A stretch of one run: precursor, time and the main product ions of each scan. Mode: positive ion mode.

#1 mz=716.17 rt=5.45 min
ms2 = [(699.084,59),(681.389,76),(537.297,454),(536.378,86),(519.444,343),(311.202,47),(309.162,424),(285.183,1000),(283.280,63)]

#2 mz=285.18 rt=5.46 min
ms2 = [(229.151,1000),(211.147,470),(193.160,70),(137.102,225),(124.980,35),(123.070,293),(117.078,23),(111.087,204),(109.089,521),(102.986,70),(97.074,123),(94.983,398),(88.894,77),(84.898,116),(82.983,103),(80.994,228),(78.990,38)]

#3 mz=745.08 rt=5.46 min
ms2 = [(727.451,1000),(726.769,184),(709.368,316),(667.345,198),(657.329,161),(653.237,324),(639.368,512),(621.508,138),(597.422,230),(579.355,667),(565.387,191),(564.438,334),(561.423,202),(547.397,167),(546.571,149),(487.336,115),(427.229,111),(409.302,87),(371.214,113),(337.286,108),(311.276,124),(285.154,218)]

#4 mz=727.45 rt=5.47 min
ms2 = [(709.413,1000),(708.739,104),(667.322,407),(657.370,112),(649.249,127),(639.985,69),(639.316,729),(635.343,218),(621.441,263),(583.327,63),(579.285,323),(561.436,147),(554.523,66),(531.336,142),(505.429,96),(487.258,72),(461.505,62),(403.080,92),(393.415,67),(341.235,94),(301.254,65),(281.293,62)]

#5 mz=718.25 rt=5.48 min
ms2 = [(701.154,39),(700.372,82),(699.260,34),(683.432,39),(682.423,41),(539.037,702),(537.975,220),(536.916,80),(521.512,240),(520.552,124),(519.772,58),(311.237,464),(310.275,120),(309.198,105),(286.205,215),(285.188,1000)]

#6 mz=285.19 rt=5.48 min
ms2 = [(230.131,237),(229.258,1000),(212.135,126),(211.075,414),(192.997,71),(192.111,41),(191.091,41),(187.013,46),(137.070,235),(123.969,90),(123.089,370),(111.075,152),(110.080,59),(109.102,373),(103.095,84),(96.937,222),(96.006,91),(95.007,648),(84.990,78),(82.898,61),(81.050,244),(79.009,55)]

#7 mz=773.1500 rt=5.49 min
ms2 = [(755.443,1000),(754.529,188),(740.440,113),(737.267,239),(713.274,87),(712.221,252),(681.459,138),(639.265,260),(621.539,79),(593.300,74),(591.126,75),(579.473,185),(574.907,65),(535.312,64),(497.234,98),(487.288,113),(469.346,81),(427.367,71),(409.326,82),(365.377,255),(364.718,82),(313.178,138)]

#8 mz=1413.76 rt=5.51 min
ms2 = [(1396.755,389),(1394.474,1000),(1393.444,932),(1376.969,440),(1337.851,558),(1217.714,685),(1175.909,351),(1169.845,491),(1134.496,327),(1133.403,702),(1113.458,415),(1102.501,415),(924.580,599),(922.089,286),(885.850,396),(867.748,927),(848.824,258),(820.433,264),(735.461,427),(603.773,297),(591.565,286),(554.276,315)]

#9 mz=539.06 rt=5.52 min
ms2 = [(521.453,386),(520.455,433),(519.454,1000),(511.282,58),(495.321,37),(463.387,68),(446.481,85),(445.307,222),(325.261,49),(311.316,344),(310.304,111),(309.284,299),(286.222,81),(285.188,675),(283.195,171),(255.103,82),(237.202,57),(235.248,118),(229.184,134),(219.242,46),(217.211,71),(211.242,68)]

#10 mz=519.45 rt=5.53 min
ms2 = [(502.485,206),(501.329,341),(463.486,251),(458.863,104),(446.383,311),(445.352,1000),(438.474,119),(428.421,99),(427.299,563),(379.358,138),(350.427,145),(293.202,223),(291.213,235),(289.317,108),(286.292,135),(285.239,443),(283.285,196),(217.159,254),(209.216,111),(187.192,104),(175.046,102),(161.132,132)]

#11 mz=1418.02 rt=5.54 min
ms2 = [(1416.241,94),(1398.769,100),(1384.050,100),(1360.739,84),(1245.450,94),(1226.286,101),(1140.302,109),(1136.200,93),(1106.004,90),(1102.278,78),(1087.409,81),(1020.590,118),(890.815,87),(843.336,95),(718.297,300),(717.470,90),(716.241,1000),(698.609,136),(613.946,83),(539.083,86),(537.287,250),(519.351,118)]

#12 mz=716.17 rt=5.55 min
ms2 = [(699.114,46),(698.242,42),(681.446,100),(537.145,459),(536.213,23),(519.468,353),(311.268,65),(309.276,418),(285.247,1000),(283.142,59)]

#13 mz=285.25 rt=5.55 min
ms2 = [(229.249,1000),(211.126,519),(193.066,94),(173.110,38),(151.101,46),(145.042,62),(137.080,212),(131.110,41),(125.074,43),(122.958,444),(116.978,53),(110.972,273),(109.020,431),(103.029,158),(99.082,33),(97.088,216),(95.038,671),(92.977,32),(88.928,140),(85.025,63),(82.983,65),(80.911,272)]

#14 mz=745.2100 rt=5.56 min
ms2 = [(727.402,1000),(726.724,110),(709.215,333),(667.398,294),(657.414,183),(653.412,321),(649.320,90),(639.377,499),(621.355,123),(597.451,171),(579.380,624),(565.381,308),(564.483,145),(561.278,150),(547.418,201),(487.355,92),(427.199,143),(371.268,122),(353.184,99),(337.417,91),(311.225,181),(285.163,205)]

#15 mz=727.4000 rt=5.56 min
ms2 = [(709.567,1000),(708.914,190),(667.550,141),(657.174,130),(639.492,633),(635.343,235),(621.484,224),(597.405,163),(579.454,130),(578.794,103),(569.039,82),(561.514,256),(523.398,181),(505.544,119),(501.605,92),(459.439,105),(427.204,111),(399.329,126),(377.247,166),(371.219,99),(353.208,116),(249.138,96)]

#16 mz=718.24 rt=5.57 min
ms2 = [(700.804,31),(699.945,76),(698.820,61),(683.495,25),(682.395,72),(681.432,41),(539.221,274),(538.183,388),(537.065,260),(521.571,125),(520.468,195),(519.429,91),(311.236,258),(310.256,150),(309.206,226),(286.285,332),(285.202,1000),(283.231,40)]

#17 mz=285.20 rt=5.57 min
ms2 = [(229.196,1000),(212.170,106),(211.215,407),(193.230,98),(151.132,78),(138.093,48),(137.014,279),(135.063,65),(123.980,68),(123.076,517),(116.997,54),(111.101,324),(109.992,80),(109.087,590),(107.035,42),(103.059,244),(97.059,190),(95.977,102),(94.948,949),(88.910,108),(85.056,103),(80.965,390)]

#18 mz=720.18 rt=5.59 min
ms2 = [(701.864,90),(700.884,247),(699.858,32),(684.464,46),(683.451,55),(540.128,906),(539.074,1000),(538.051,67),(522.491,284),(521.467,205),(520.594,22),(312.242,349),(311.220,708),(287.202,30),(286.180,464),(285.166,995)]

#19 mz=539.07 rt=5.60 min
ms2 = [(522.419,46),(521.490,1000),(519.989,60),(445.331,22),(311.217,763),(286.228,68),(285.176,871),(283.069,21),(265.113,40),(254.902,82),(236.958,95),(229.184,168),(220.254,38),(219.182,77),(211.086,214),(189.953,25)]

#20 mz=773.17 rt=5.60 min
ms2 = [(755.387,1000),(754.448,367),(737.564,298),(726.452,82),(713.462,108),(712.406,184),(681.470,164),(677.253,73),(657.417,121),(639.409,280),(597.463,119),(594.308,95),(593.267,210),(579.385,437),(578.292,132),(561.492,98),(497.331,116),(495.315,81),(371.314,148),(365.318,355),(364.004,81),(313.278,108)]

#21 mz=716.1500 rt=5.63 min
ms2 = [(698.882,72),(681.398,94),(537.243,465),(535.613,23),(519.387,336),(311.165,53),(309.211,418),(285.215,1000),(283.271,56)]

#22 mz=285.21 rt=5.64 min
ms2 = [(229.243,1000),(211.120,412),(193.182,90),(158.984,29),(151.016,30),(136.999,207),(123.038,373),(111.060,167),(108.975,507),(103.060,82),(99.072,40),(97.032,182),(95.084,465),(89.005,71),(85.010,54),(81.029,247),(79.086,27)]

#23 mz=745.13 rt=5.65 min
ms2 = [(727.320,1000),(709.425,339),(667.304,271),(657.257,189),(653.334,260),(649.371,89),(639.405,531),(621.295,135),(597.511,125),(579.477,571),(565.482,259),(564.612,207),(561.462,169),(547.535,303),(487.258,132),(469.306,92),(441.299,115),(427.270,94),(371.288,96),(337.284,114),(311.294,148),(285.198,245)]

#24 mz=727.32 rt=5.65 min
ms2 = [(709.394,865),(667.494,664),(657.190,221),(649.363,251),(639.463,1000),(635.384,432),(621.447,510),(597.483,118),(593.320,149),(583.386,216),(579.318,648),(561.296,483),(543.228,120),(531.319,131),(525.463,261),(515.447,112),(427.430,173),(409.388,215),(399.366,118),(377.399,214),(311.167,187),(257.262,203)]

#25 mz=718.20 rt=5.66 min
ms2 = [(700.965,49),(700.127,55),(699.426,55),(698.494,53),(682.324,88),(681.387,45),(539.200,271),(538.144,506),(537.139,316),(536.007,29),(521.457,139),(520.395,230),(519.398,110),(312.309,31),(311.197,291),(310.179,175),(309.136,256),(286.180,347),(285.158,1000),(283.206,40)]

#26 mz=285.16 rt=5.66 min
ms2 = [(230.240,283),(229.188,1000),(212.130,163),(211.085,437),(194.207,65),(172.942,65),(137.085,451),(123.929,71),(123.001,602),(121.099,49),(116.974,68),(111.058,280),(110.039,90),(108.987,782),(102.957,130),(97.066,279),(96.002,129),(94.967,855),(88.881,137),(85.078,104),(82.983,54),(80.966,300)]

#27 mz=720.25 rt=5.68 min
ms2 = [(701.681,151),(700.801,80),(700.056,28),(684.508,52),(683.489,25),(540.144,1000),(539.107,346),(538.471,61),(522.498,271),(521.427,129),(469.274,46),(312.213,311),(311.221,421),(287.257,22),(286.204,522),(285.199,703)]

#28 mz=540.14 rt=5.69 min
ms2 = [(522.496,810),(521.429,621),(313.350,33),(312.261,567),(311.223,1000),(310.139,28),(293.194,22),(288.241,22),(286.311,314),(285.216,871),(275.145,21),(255.157,67),(238.284,40),(237.071,71),(229.258,109),(211.024,158)]

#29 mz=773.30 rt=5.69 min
ms2 = [(755.496,1000),(754.613,205),(737.324,373),(712.576,141),(695.396,146),(681.374,222),(657.337,141),(639.305,304),(621.353,130),(597.318,82),(593.393,104),(579.430,301),(578.487,121),(575.530,97),(565.308,70),(561.353,109),(547.336,94),(487.151,77),(427.257,69),(409.261,74),(365.333,203),(329.178,72)]

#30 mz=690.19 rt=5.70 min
ms2 = [(688.413,159),(672.199,337),(671.207,1000),(670.323,173),(659.278,117),(657.580,312),(656.516,295),(643.370,177),(604.394,172),(563.542,105),(510.979,187),(494.424,189),(472.496,135),(450.199,126),(417.163,105),(410.455,168),(364.252,119),(360.254,284),(311.068,114),(309.314,133),(285.170,125),(283.140,138)]

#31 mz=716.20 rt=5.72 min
ms2 = [(699.075,44),(698.397,28),(681.419,87),(537.119,493),(536.234,43),(519.396,337),(311.357,58),(309.213,376),(285.169,1000),(283.257,58)]

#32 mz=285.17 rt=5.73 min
ms2 = [(229.200,1000),(211.102,484),(193.041,78),(173.094,29),(151.052,59),(137.069,205),(135.123,25),(131.114,33),(122.928,335),(117.089,53),(111.082,193),(109.060,474),(102.982,96),(99.066,47),(97.086,170),(94.947,580),(88.924,90),(85.090,46),(83.070,75),(80.952,264)]

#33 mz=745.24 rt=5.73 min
ms2 = [(727.259,1000),(709.419,362),(667.260,183),(657.442,180),(653.436,173),(639.306,479),(621.332,161),(597.414,93),(579.380,448),(565.266,315),(564.249,83),(561.400,130),(547.419,198),(487.300,84),(469.244,72),(441.296,65),(427.241,90),(409.333,107),(371.301,111),(337.346,106),(311.254,142),(285.284,221)]

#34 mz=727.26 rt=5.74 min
ms2 = [(709.622,1000),(708.822,318),(692.284,90),(691.221,97),(667.414,156),(657.130,291),(649.444,96),(639.427,820),(635.431,154),(621.007,108),(579.338,369),(569.419,174),(565.395,100),(561.324,250),(523.345,467),(497.311,115),(470.353,117),(459.238,118),(429.329,86),(425.247,132),(303.087,141),(247.250,141)]

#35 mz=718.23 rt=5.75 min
ms2 = [(700.209,81),(699.355,67),(698.599,52),(682.385,117),(681.455,35),(539.266,108),(538.187,653),(537.223,225),(536.522,79),(521.419,63),(520.445,310),(519.448,114),(312.291,24),(311.286,153),(310.262,215),(309.256,340),(286.211,520),(285.228,1000),(284.168,30),(283.197,43)]

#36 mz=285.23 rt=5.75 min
ms2 = [(230.230,273),(229.111,1000),(212.048,80),(211.145,308),(193.206,55),(138.033,48),(136.997,343),(124.085,102),(123.085,398),(117.117,55),(111.099,209),(110.038,72),(108.963,598),(103.109,69),(98.102,59),(97.053,243),(96.045,69),(94.969,592),(85.081,112),(83.057,175),(80.957,312),(79.019,53)]

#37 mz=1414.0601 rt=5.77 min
ms2 = [(1412.226,346),(1380.670,344),(1358.440,200),(1214.584,184),(1210.715,237),(1184.534,228),(1135.107,190),(1134.336,1000),(1130.558,230),(1118.750,186),(1118.139,261),(1101.526,375),(1098.243,202),(1014.341,269),(943.083,329),(908.322,224),(787.298,342),(710.014,247),(657.557,356),(646.029,184),(543.243,320),(481.112,368)]

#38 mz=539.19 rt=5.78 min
ms2 = [(522.232,46),(521.416,1000),(520.476,610),(519.717,126),(502.580,64),(493.191,41),(464.394,46),(446.391,88),(445.385,41),(312.296,61),(311.283,577),(310.173,174),(309.253,106),(286.207,136),(285.188,701),(284.295,83),(283.056,72),(255.158,62),(237.194,94),(229.186,120),(219.264,56),(211.163,91)]

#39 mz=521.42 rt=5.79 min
ms2 = [(504.975,686),(503.226,147),(502.410,155),(479.256,84),(466.690,164),(464.241,117),(460.103,88),(447.423,143),(446.407,1000),(445.454,120),(412.345,85),(382.413,131),(320.263,117),(286.187,91),(283.185,895),(282.159,87),(281.152,103),(237.267,149),(235.239,80),(219.274,154),(212.139,91),(148.920,161)]

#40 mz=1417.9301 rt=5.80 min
ms2 = [(1415.833,414),(1401.115,542),(1400.312,546),(1399.666,1000),(1384.764,410),(1377.927,309),(1372.625,326),(1328.945,390),(1256.745,494),(1223.671,360),(1140.432,580),(1139.553,977),(1137.532,330),(1107.582,915),(995.079,309),(963.680,324),(716.391,874),(633.938,339),(589.344,501),(531.588,337),(521.519,556),(414.001,881)]

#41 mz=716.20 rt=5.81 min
ms2 = [(699.133,32),(698.430,33),(681.391,90),(537.289,464),(536.346,68),(535.281,22),(519.372,355),(311.324,63),(309.194,388),(285.200,1000),(283.287,63)]

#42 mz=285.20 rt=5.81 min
ms2 = [(229.150,1000),(211.119,412),(193.138,49),(173.035,21),(159.124,37),(151.151,65),(137.116,241),(123.073,300),(117.047,43),(111.061,225),(109.119,486),(102.988,75),(97.075,203),(95.066,557),(93.015,23),(89.021,63),(84.993,122),(82.977,87),(80.963,297),(78.926,38)]

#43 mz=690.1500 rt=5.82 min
ms2 = [(671.383,1000),(670.466,674),(657.286,645),(656.491,339),(652.702,238),(643.486,357),(630.097,309),(629.371,211),(620.088,182),(615.289,168),(611.274,211),(604.555,378),(602.342,446),(539.404,240),(509.524,258),(495.574,269),(469.102,189),(375.347,160),(351.166,162),(285.199,219),(283.287,265),(281.300,213)]

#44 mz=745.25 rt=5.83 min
ms2 = [(727.417,1000),(726.781,277),(709.434,343),(667.426,81),(657.265,222),(653.364,304),(639.348,458),(621.349,177),(597.345,259),(579.396,535),(565.388,421),(564.588,201),(561.281,108),(547.428,330),(487.240,134),(469.222,103),(441.278,102),(427.298,84),(353.122,93),(337.241,104),(311.153,275),(285.164,411)]

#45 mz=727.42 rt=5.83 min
ms2 = [(709.521,1000),(708.685,625),(666.244,159),(657.615,154),(649.603,172),(639.351,758),(635.442,335),(625.343,172),(579.347,230),(578.310,417),(541.544,186),(523.515,150),(501.085,143),(465.156,227),(443.537,173),(409.213,193),(408.386,274),(405.374,140),(396.285,158),(371.090,151),(349.228,130),(319.156,138)]

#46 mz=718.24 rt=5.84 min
ms2 = [(700.633,52),(699.690,105),(698.574,43),(682.508,66),(681.873,47),(539.312,195),(538.495,275),(537.828,323),(536.849,143),(521.484,98),(520.460,235),(519.577,96),(311.176,228),(310.145,177),(309.183,240),(286.215,355),(285.228,1000),(284.342,35),(283.195,37)]

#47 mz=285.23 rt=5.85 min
ms2 = [(230.093,200),(229.211,1000),(212.234,84),(211.164,325),(193.226,38),(151.050,55),(137.094,271),(124.052,75),(123.038,585),(117.049,41),(111.092,206),(109.045,485),(103.022,157),(96.989,114),(96.083,127),(95.031,712),(89.044,61),(85.019,83),(82.945,78),(81.954,55),(80.914,319),(78.977,46)]

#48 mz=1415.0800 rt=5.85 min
ms2 = [(1413.436,294),(1397.853,452),(1394.556,786),(1379.200,156),(1351.238,196),(1349.392,146),(1340.566,226),(1339.375,502),(1326.804,214),(1304.400,140),(1231.077,143),(1227.372,155),(1220.220,205),(1135.529,1000),(1104.405,134),(1017.091,133),(853.305,167),(833.414,219),(681.854,181),(547.597,152),(514.408,343),(498.106,306)]

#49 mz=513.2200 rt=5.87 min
ms2 = [(499.207,360),(498.235,1000),(497.487,75),(496.243,21),(495.209,21),(486.260,136),(485.210,326),(484.364,51),(483.192,66),(470.249,145),(469.266,366),(457.320,21),(455.268,30),(454.254,79)]

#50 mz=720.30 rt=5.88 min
ms2 = [(701.789,123),(700.886,53),(684.558,61),(540.109,1000),(539.275,465),(538.400,41),(522.430,350),(521.497,78),(493.357,24),(469.448,39),(312.220,375),(311.232,456),(287.294,29),(286.214,481),(285.206,658)]

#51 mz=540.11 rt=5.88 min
ms2 = [(522.486,1000),(521.602,442),(312.211,456),(311.278,722),(294.368,21),(287.356,22),(286.338,367),(285.204,646),(255.244,63),(238.275,112),(230.167,48),(229.290,70),(219.273,80),(211.193,58)]

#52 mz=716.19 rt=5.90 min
ms2 = [(698.985,36),(698.195,31),(681.465,89),(537.202,520),(536.277,45),(535.584,36),(519.425,364),(518.581,32),(311.311,55),(309.191,437),(285.239,1000),(283.289,73)]

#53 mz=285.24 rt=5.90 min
ms2 = [(229.117,1000),(211.035,512),(193.143,92),(159.056,39),(150.991,34),(145.077,44),(137.116,263),(122.998,386),(117.012,65),(110.954,140),(109.073,501),(103.034,83),(99.085,22),(96.935,214),(95.029,725),(92.941,21),(88.958,54),(85.089,53),(82.899,94),(80.932,262)]

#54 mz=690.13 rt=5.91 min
ms2 = [(672.696,252),(671.369,1000),(670.651,463),(658.183,239),(657.186,433),(655.214,114),(643.432,97),(633.175,138),(629.362,166),(611.271,154),(571.213,110),(555.425,263),(525.507,134),(511.480,142),(510.622,354),(505.592,150),(501.609,168),(493.399,166),(386.317,204),(369.442,121),(285.209,414),(283.238,579)]

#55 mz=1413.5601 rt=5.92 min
ms2 = [(1393.879,295),(1387.248,1000),(1386.588,594),(1382.772,828),(1378.478,534),(1375.551,350),(1366.968,820),(1365.492,318),(1354.609,317),(1343.478,489),(1210.764,301),(1134.632,262),(1113.973,344),(1071.705,388),(789.388,443),(749.198,470),(589.178,289),(587.332,282),(529.355,371),(524.132,530),(514.838,342),(389.424,254)]

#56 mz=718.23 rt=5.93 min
ms2 = [(701.285,22),(700.028,180),(683.437,25),(682.370,76),(681.289,27),(539.002,503),(537.988,468),(537.027,143),(521.546,164),(520.456,182),(519.556,84),(312.308,24),(311.256,343),(310.203,205),(309.218,244),(286.187,401),(285.215,1000)]

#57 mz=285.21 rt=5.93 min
ms2 = [(230.220,468),(229.188,1000),(212.121,294),(210.969,512),(193.231,83),(150.975,62),(149.025,63),(138.058,58),(136.942,363),(122.994,420),(116.904,71),(111.090,232),(110.108,176),(109.090,566),(103.061,62),(97.065,212),(96.099,104),(95.084,731),(89.068,101),(85.075,136),(83.021,58),(81.037,385)]

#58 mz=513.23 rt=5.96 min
ms2 = [(499.256,344),(498.206,1000),(497.189,41),(495.248,21),(486.251,123),(485.250,339),(484.269,43),(483.133,56),(470.258,138),(469.194,384),(457.335,28),(455.252,26),(454.225,79)]

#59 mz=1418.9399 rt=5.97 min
ms2 = [(1399.791,704),(1381.094,203),(1338.026,186),(1279.742,257),(1257.678,249),(1140.286,468),(1139.418,641),(1137.312,206),(1107.333,236),(1067.529,253),(885.532,232),(719.135,516),(718.439,561),(717.332,760),(716.060,1000),(700.715,305),(698.725,297),(536.843,188),(527.352,264),(522.427,304),(520.914,180),(511.160,304)]

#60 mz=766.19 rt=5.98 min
ms2 = [(749.180,51),(747.881,103),(746.893,101),(731.483,67),(587.452,1000),(586.478,381),(585.799,166),(584.929,48),(569.482,91),(568.499,95),(519.479,51),(495.385,53),(494.303,53),(457.471,47),(443.438,43),(338.196,81),(337.198,77),(333.201,44),(313.249,70),(312.310,75),(311.348,276),(285.104,50)]

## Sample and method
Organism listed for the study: Uncultured marine microbial community
Acquired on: LTQ
Sample: material: marine particulate organic matter; method: positive ionization, LTQ; extract: intact polar lipids; setting: water column depth 140 m
Data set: Intact Polar Lipids from Marine Particulate Org Surface
Repository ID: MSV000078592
